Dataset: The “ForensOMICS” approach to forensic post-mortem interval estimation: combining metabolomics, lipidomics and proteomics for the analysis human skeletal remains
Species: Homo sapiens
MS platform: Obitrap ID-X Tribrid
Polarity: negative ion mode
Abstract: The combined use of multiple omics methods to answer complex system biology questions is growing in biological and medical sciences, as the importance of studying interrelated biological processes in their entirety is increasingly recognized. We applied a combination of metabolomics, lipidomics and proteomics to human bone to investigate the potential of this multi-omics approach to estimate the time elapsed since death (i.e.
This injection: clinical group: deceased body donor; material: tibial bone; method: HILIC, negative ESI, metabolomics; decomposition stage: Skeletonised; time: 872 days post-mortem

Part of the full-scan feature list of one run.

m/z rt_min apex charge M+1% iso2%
455.299 1.67 1.3e5 - - -
452.336 1.67 1.1e5 - - -
602.440 1.67 1.1e5 - - -
793.201 1.67 1.1e5 - - -
511.326 1.67 1.1e5 - - -
352.220 1.67 1.0e5 - - -
489.213 1.67 1.0e5 - - -
531.351 1.67 9.9e4 - - -
469.241 1.67 9.8e4 - - -
632.414 1.67 9.7e4 - - -
685.485 1.67 9.2e4 - - -
453.283 1.67 8.6e4 - - -
361.203 1.67 7.8e4 - - -
428.300 1.67 7.1e4 - - -
408.222 1.67 7.0e4 - - -
625.430 1.67 6.8e4 - - -
685.430 1.67 6.4e4 - - -
495.293 1.67 4.7e4 - - -
466.352 1.68 3.3e5 1 39 -
371.242 1.68 3.3e5 - - -
418.971 1.68 3.0e5 - - -
357.226 1.68 2.4e5 - - -
471.331 1.68 2.1e5 - - -
359.279 1.68 1.9e5 - - -
373.258 1.68 1.8e5 - - -
537.341 1.68 1.7e5 1 38 -
652.441 1.68 1.4e5 - - -
666.463 1.68 1.3e5 - - -
654.457 1.68 1.2e5 - - -
699.465 1.68 1.2e5 - - -
412.269 1.68 1.1e5 - - -
406.207 1.68 1.1e5 - - -
495.367 1.68 9.8e4 - - -
621.399 1.68 9.7e4 - - -
507.331 1.68 8.4e4 - - -
359.241 1.68 7.5e4 - - -
431.264 1.68 7.2e4 - - -
490.280 1.68 7.1e4 - - -
492.295 1.68 7.1e4 - - -
524.393 1.68 6.4e4 - - -
483.257 1.68 6.2e4 - - -
649.394 1.68 5.3e4 - - -
390.226 1.68 5.2e4 - - -
469.315 1.69 2.9e5 - - -
683.470 1.69 2.1e5 1 61 -
474.284 1.69 2.1e5 - - -
661.429 1.69 1.9e5 - - -
617.403 1.69 1.9e5 - - -
385.258 1.69 1.9e5 - - -
656.472 1.69 1.8e5 - - -
697.449 1.69 1.7e5 - - -
390.212 1.69 1.5e5 - - -
438.284 1.69 1.4e5 - - -
411.273 1.69 1.3e5 - - -
394.243 1.69 1.3e5 - - -
427.268 1.69 1.3e5 - - -
689.461 1.69 1.2e5 1 50 -
373.221 1.69 1.2e5 - - -
482.317 1.69 1.0e5 - - -
669.420 1.69 1.0e5 - - -
388.196 1.69 1.0e5 - - -
410.253 1.69 9.8e4 - - -
366.227 1.69 9.7e4 - - -
526.345 1.69 9.1e4 - - -
474.230 1.69 8.9e4 - - -
427.249 1.69 8.1e4 - - -
522.348 1.69 8.0e4 - - -
515.357 1.69 7.4e4 - - -
391.160 1.69 7.1e4 - - -
442.258 1.69 7.0e4 - - -
559.382 1.69 6.8e4 - - -
538.373 1.69 6.8e4 - - -
351.216 1.69 6.8e4 - - -
565.372 1.69 6.3e4 - - -
525.266 1.69 5.4e4 - - -
663.445 1.70 2.6e5 1 56 -
375.165 1.70 2.2e5 - - -
645.490 1.70 1.9e5 - - -
534.982 1.70 1.9e5 - - -
424.269 1.70 1.7e5 - - -
397.275 1.70 1.6e5 - - -
408.274 1.70 1.6e5 - - -
402.230 1.70 1.5e5 1 40 -
522.982 1.70 1.4e5 - - -
607.419 1.70 1.4e5 - - -
404.245 1.70 1.4e5 - - -
636.446 1.70 1.3e5 - - -
605.404 1.70 1.2e5 1 63 -
374.217 1.70 1.2e5 - - -
541.372 1.70 1.1e5 - - -
615.444 1.70 1.0e5 - - -
435.309 1.70 9.4e4 - - -
359.189 1.70 9.3e4 - - -
464.300 1.70 9.2e4 - - -
406.259 1.70 9.1e4 - - -
468.968 1.70 9.0e4 - - -
486.285 1.70 9.0e4 - - -
429.284 1.70 8.9e4 - - -
398.203 1.70 7.9e4 - - -
524.365 1.70 7.8e4 - - -
